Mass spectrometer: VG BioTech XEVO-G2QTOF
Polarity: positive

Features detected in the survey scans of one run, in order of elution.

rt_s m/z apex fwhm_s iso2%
665 200.166 3.2e2 1 -
666 377.228 3.8e2 1 -
666 202.182 3.4e2 2 -
666 391.283 2.9e2 1 -
666 409.199 2.8e2 2 -
666 240.162 5.8e2 2 -
666 611.315 4.2e2 1 -
666 110.020 3.5e2 3 -
666 265.255 7.3e2 1 -
666 268.269 3.0e2 2 -
666 226.180 5.1e2 3 -
667 255.234 3.4e2 2 -
667 622.280 5.2e2 1 -
667 354.410 3.5e2 4 -
667 377.239 3.4e2 1 -
667 247.242 2.9e2 1 -
667 391.279 2.9e2 1 -
667 136.020 2.9e2 3 -
667 281.246 7.4e2 1 -
667 251.187 3.4e2 3 -
667 293.209 3.6e2 1 -
667 189.959 2.9e2 1 -
667 146.986 2.9e2 1 -
668 235.178 3.8e2 4 -
668 336.322 2.9e2 1 -
668 256.263 4.4e2 1 -
668 100.076 4.4e2 2 -
668 149.026 3.6e2 1 -
668 295.230 3.0e2 0 -
668 200.164 4.6e2 1 -
668 279.227 3.1e2 1 -
668 109.100 2.9e2 1 -
668 354.417 3.7e2 1 -
668 293.212 3.0e2 1 -
668 354.334 4.7e2 2 -
668 349.173 2.8e2 1 -
668 336.329 2.9e2 1 -
668 202.181 4.8e2 4 -
669 354.342 3.7e2 1 -
669 236.146 3.3e2 1 -
669 297.238 3.7e2 2 -
669 226.183 5.5e2 2 -
669 270.280 4.1e2 1 -
669 279.232 5.6e2 3 -
669 184.987 4.6e2 1 -
669 207.156 3.9e2 1 -
669 293.207 3.4e2 1 -
669 158.115 3.0e2 1 -
669 158.119 3.7e2 1 -
669 170.100 3.4e2 1 -
670 281.249 6.2e2 2 -
670 270.283 4.8e2 1 -
670 100.076 4.2e2 2 -
670 142.098 4.0e2 2 -
670 592.267 7.5e2 2 -
670 226.179 7.0e2 3 -
670 354.411 3.7e2 3 -
671 283.260 5.9e2 1 -
671 293.213 3.2e2 2 -
671 295.227 3.1e2 1 -
671 338.345 3.7e2 1 -
671 235.135 2.8e2 1 -
671 236.145 3.1e2 1 -
671 279.094 2.9e2 1 -
671 256.262 3.1e2 1 -
671 254.152 3.4e2 2 -
671 279.236 3.0e2 1 -
672 281.249 6.2e2 3 -
672 245.116 3.4e2 1 -
672 289.140 2.8e2 2 -
672 256.265 3.8e2 1 -
672 200.169 3.0e2 1 -
672 391.285 3.4e2 1 -
672 561.377 2.8e2 1 -
672 283.266 5.1e2 1 -
672 281.255 2.8e2 1 -
673 279.230 3.7e2 2 -
673 207.159 3.3e2 1 -
673 235.179 4.9e2 1 -
673 338.340 3.2e2 1 -
673 236.144 3.2e2 2 -
673 112.088 3.2e2 3 -
673 283.262 3.9e2 3 -
673 245.112 3.6e2 1 -
673 267.267 3.4e2 1 -
673 270.280 3.9e2 5 -
673 254.152 4.7e2 1 -
673 200.164 4.0e2 1 -
673 198.151 2.9e2 3 -
673 202.180 5.5e2 3 -
674 279.234 3.6e2 2 -
674 501.105 3.4e2 2 -
674 240.160 6.5e2 9 -
674 272.273 3.4e2 1 -
674 226.183 5.5e2 2 -
674 289.142 4.0e2 1 -
674 270.283 3.5e2 1 -
674 236.964 2.8e2 1 -
674 281.245 3.6e2 2 -
674 236.142 3.2e2 1 -
674 473.319 3.0e2 1 -
674 153.139 6.5e2 4 -
674 235.176 4.5e2 1 -
675 245.115 4.3e2 1 -
675 593.279 3.4e2 1 -
675 207.160 3.3e2 1 -
675 293.209 2.8e2 1 -
675 295.227 3.2e2 1 -
675 254.151 2.8e2 1 -
675 251.186 3.5e2 1 -
675 236.147 3.2e2 1 -
675 272.281 2.8e2 0 -
675 339.352 3.9e2 1 -
676 226.179 6.1e2 2 -
676 254.155 4.9e2 3 -
676 334.312 5.1e2 1 -
676 207.159 3.4e2 1 -
676 283.267 2.9e2 1 -
676 236.143 4.2e2 2 -
676 143.126 3.2e2 2 -
677 234.964 3.0e2 1 -
677 200.165 4.9e2 4 -
677 289.137 4.2e2 3 -
677 112.018 3.2e2 1 -
677 235.184 3.1e2 2 -
678 240.160 5.2e2 2 -
678 191.960 2.9e2 1 -
678 130.157 4.6e2 1 -
678 385.353 3.9e2 1 -
678 235.180 3.8e2 1 -
678 136.020 3.0e2 1 -
679 279.232 3.0e2 1 -
679 143.128 2.9e2 1 -
679 100.076 3.4e2 2 -
679 354.410 3.2e2 3 -
679 384.335 3.5e2 1 -
679 158.118 5.9e2 4 -
679 112.086 3.4e2 1 -
679 254.153 4.4e2 3 -
679 240.158 4.1e2 1 -
679 124.087 7.5e2 9 -
680 279.232 2.9e2 2 -
680 234.961 2.7e2 1 -
680 245.115 5.6e2 2 -
680 295.227 3.1e2 0 -
680 207.161 2.9e2 3 -
680 236.964 4.0e2 2 -
680 130.162 2.8e2 1 -
680 293.209 2.8e2 1 -
680 184.987 3.7e2 1 -
680 142.098 3.7e2 1 -
680 226.179 4.9e2 5 -
680 335.199 4.4e2 2 -
680 365.165 3.7e2 1 -
680 187.128 3.5e2 1 -
680 367.185 2.9e2 3 -
680 283.265 2.8e2 2 -
681 365.172 3.9e2 1 -
681 240.159 5.6e2 3 -
681 349.180 4.5e2 5 -
681 187.125 2.9e2 1 -
682 226.184 3.9e2 1 -
682 367.187 4.2e2 1 -
682 143.126 3.9e2 4 -
682 610.191 3.6e2 1 -
682 112.087 3.6e2 3 -
682 339.348 4.8e2 1 -
682 236.959 3.0e2 1 -
682 170.097 2.7e2 1 -
682 200.165 3.8e2 1 -
682 207.160 2.9e2 3 -
683 289.140 4.0e2 3 -
683 339.341 3.8e2 1 -
683 112.090 3.1e2 1 -
683 254.154 4.3e2 1 -
683 142.098 3.7e2 1 -
683 240.162 6.5e2 1 -
683 367.189 3.9e2 3 -
683 610.180 3.0e2 1 -
683 354.408 3.0e2 1 -
683 349.173 2.9e2 1 -
683 153.139 4.8e2 1 -
683 236.145 3.0e2 1 -
683 170.094 3.4e2 1 -
684 234.963 3.1e2 1 -
684 245.116 5.8e2 3 -
684 240.156 3.8e2 1 -
684 610.190 3.8e2 5 -
684 283.262 3.0e2 1 -
684 184.984 2.8e2 1 -
684 335.198 4.4e2 7 -
684 646.252 3.9e2 1 -
684 235.184 2.9e2 2 -
684 236.149 3.1e2 1 -
684 339.344 3.2e2 1 -
685 234.967 3.0e2 3 -
685 149.022 3.1e2 1 -
685 645.245 3.2e2 1 -
685 422.297 5.4e2 1 -
685 136.022 2.9e2 2 -
685 226.178 4.2e2 2 -
685 245.111 3.8e2 2 -
685 240.159 5.0e2 4 -
685 251.183 2.8e2 2 -
687 202.180 3.9e2 4 -
687 142.095 2.9e2 2 -
687 351.196 3.5e2 3 -
687 279.095 2.8e2 3 -
687 153.141 4.4e2 3 -
687 422.310 4.2e2 1 -
687 349.179 4.1e2 3 -
687 236.144 4.4e2 5 -
687 112.087 3.2e2 4 -
688 354.410 2.8e2 2 -
688 985.650 3.5e2 1 -
688 226.184 3.1e2 1 -
688 245.114 6.0e2 3 -
688 226.180 4.4e2 2 -
688 289.138 4.1e2 1 -
688 153.137 6.0e2 6 -
688 365.169 3.6e2 1 -
688 124.087 5.7e2 3 -
688 167.031 3.5e2 1 -
688 200.168 3.2e2 2 -
688 289.142 5.0e2 6 -
688 479.825 3.7e2 1 -
689 335.200 4.1e2 1 -
689 285.294 3.3e2 2 -
689 184.984 3.1e2 2 -
689 311.315 6.9e2 1 -
689 941.634 5.4e2 1 -
689 240.161 3.9e2 1 -
689 236.140 2.9e2 1 -
689 534.816 2.8e2 1 -
689 282.299 7.2e2 4 -
689 512.304 5.2e2 2 -
689 490.289 4.9e2 1 -
689 431.242 4.0e2 2 -
689 200.163 3.6e2 1 -
689 436.340 3.9e2 1 -
689 367.189 3.5e2 1 -
689 942.617 7.0e2 4 -
689 985.623 3.8e2 1 -
689 854.561 3.6e2 1 -
689 158.115 2.8e2 1 -
690 832.622 2.7e2 1 -
690 167.034 6.6e2 3 -
690 104.107 6.2e2 4 -
690 130.159 5.7e2 10 -
690 986.651 3.1e2 3 -
690 136.023 2.8e2 1 -
690 853.577 6.6e2 1 -
690 234.964 3.1e2 2 -
690 187.124 3.2e2 3 -
690 899.612 3.0e2 1 -
690 502.338 3.3e2 1 -
690 226.174 2.9e2 1 -
690 897.610 6.9e2 1 -
690 279.156 6.2e2 1 -
690 349.177 4.3e2 2 -
690 371.322 3.3e2 1 -
690 167.031 5.6e2 1 -
690 986.631 3.0e2 1 -
690 284.297 3.9e2 1 -
690 501.834 3.0e2 3 -
690 480.322 3.0e2 1 -
691 854.565 6.8e2 3 -
691 534.313 4.4e2 1 -
691 335.196 3.8e2 1 -
691 832.623 2.8e2 1 -
691 279.159 6.1e2 2 -
691 898.613 4.9e2 1 -
691 431.236 3.8e2 1 -
691 354.410 3.0e2 2 -
691 365.172 2.9e2 1 -
691 985.641 5.2e2 3 -
691 371.316 3.5e2 3 -
691 436.338 3.2e2 2 -
691 512.804 3.0e2 2 -
691 490.289 5.3e2 1 -
691 899.587 4.4e2 2 -
691 338.335 4.2e2 2 -
691 899.604 3.9e2 1 -
691 289.141 4.3e2 1 -
691 351.186 3.8e2 1 -
691 744.582 3.6e2 2 -
691 479.824 3.5e2 1 -
691 832.641 3.4e2 1 -
691 124.088 6.6e2 1 -
692 920.678 3.4e2 3 -
692 855.562 3.0e2 1 -
692 349.185 2.9e2 1 -
692 677.461 5.5e2 1 -
692 942.600 3.9e2 1 -
692 251.186 2.8e2 1 -
692 810.541 7.3e2 1 -
692 876.665 4.1e2 2 -
692 656.521 2.9e2 1 -
692 898.596 7.0e2 3 -
692 490.285 5.8e2 2 -
692 367.189 3.9e2 1 -
692 678.466 2.8e2 1 -
692 153.140 6.2e2 3 -
692 855.572 3.1e2 2 -
692 942.631 5.1e2 1 -
692 349.180 3.2e2 1 -
692 233.079 3.0e2 1 -
692 409.277 5.1e2 1 -
693 767.511 2.9e2 1 -
693 678.471 7.3e2 0 -
693 392.287 4.9e2 1 -
693 679.461 4.3e2 1 -
693 534.315 3.7e2 2 -
693 700.573 4.0e2 1 -
693 225.163 3.7e2 1 -
693 590.413 3.1e2 1 -
693 723.500 2.9e2 1 -
693 335.199 4.5e2 4 -
693 512.804 4.1e2 1 -
693 832.644 3.7e2 1 -
693 635.431 2.8e2 2 -
693 766.521 5.9e2 2 -
693 338.339 4.9e2 2 -
693 545.389 4.3e2 1 -
693 897.602 7.5e2 1 -
693 679.471 2.8e2 2 -
694 854.568 6.4e2 1 -
694 512.306 5.7e2 2 -
694 363.159 3.1e2 2 -
694 158.117 4.4e2 1 -
694 545.371 3.7e2 1 -
694 225.169 5.8e2 1 -
694 656.531 6.7e2 4 -
694 810.539 5.5e2 1 -
694 112.087 3.3e2 2 -
694 941.603 5.2e2 1 -
694 202.182 3.2e2 1 -
694 832.629 3.2e2 0 -
694 590.410 4.2e2 1 -
694 143.126 3.1e2 3 -
694 289.141 5.4e2 1 -
694 634.427 5.0e2 1 -
694 612.512 4.1e2 2 -
694 240.161 3.2e2 2 -
695 854.571 4.9e2 5 -
695 855.557 3.7e2 2 -
695 202.178 2.8e2 2 -
695 635.440 3.4e2 1 -
695 254.154 3.6e2 5 -
695 722.490 6.3e2 4 -
695 700.568 3.8e2 1 -
695 365.168 3.7e2 2 -
695 546.376 3.3e2 2 -
695 634.437 5.6e2 1 -
695 158.120 4.5e2 1 -
695 480.430 4.4e2 1 -
695 524.442 3.6e2 1 -
695 245.114 7.1e2 5 -
695 568.475 6.5e2 2 -
695 766.510 4.8e2 4 -
695 502.356 4.0e2 3 -
695 347.182 3.3e2 1 -
695 508.456 3.3e2 2 -
696 171.150 5.1e2 1 -
696 335.194 3.5e2 1 -
696 459.322 3.2e2 0 -
696 413.308 3.1e2 1 -
696 524.457 5.0e2 2 -
696 546.383 4.5e2 1 -
696 236.140 3.5e2 1 -
696 590.406 3.2e2 1 -
696 338.342 4.0e2 1 -
696 700.557 4.4e2 1 -
696 236.145 3.5e2 2 -
696 202.181 3.0e2 2 -
696 335.199 4.9e2 1 -
696 289.139 4.0e2 1 -
696 354.409 3.3e2 1 -
696 464.432 3.2e2 1 -
697 590.414 6.2e2 1 -
697 941.634 4.0e2 3 -
697 480.430 3.2e2 1 -
697 534.321 3.0e2 1 -
697 634.429 5.0e2 1 -
697 289.142 5.1e2 4 -
697 365.168 3.6e2 1 -
697 766.531 3.2e2 1 -
697 245.122 2.8e2 1 -
697 171.148 6.3e2 4 -
697 429.239 3.0e2 1 -
697 633.422 5.8e2 2 -
697 112.088 4.4e2 1 -
697 338.341 3.3e2 1 -
697 722.492 4.0e2 2 -
697 254.156 3.5e2 0 -
698 245.112 6.7e2 1 -
698 855.559 3.2e2 1 -
698 634.428 4.0e2 1 -
698 810.555 3.4e2 1 -
698 236.140 3.1e2 2 -
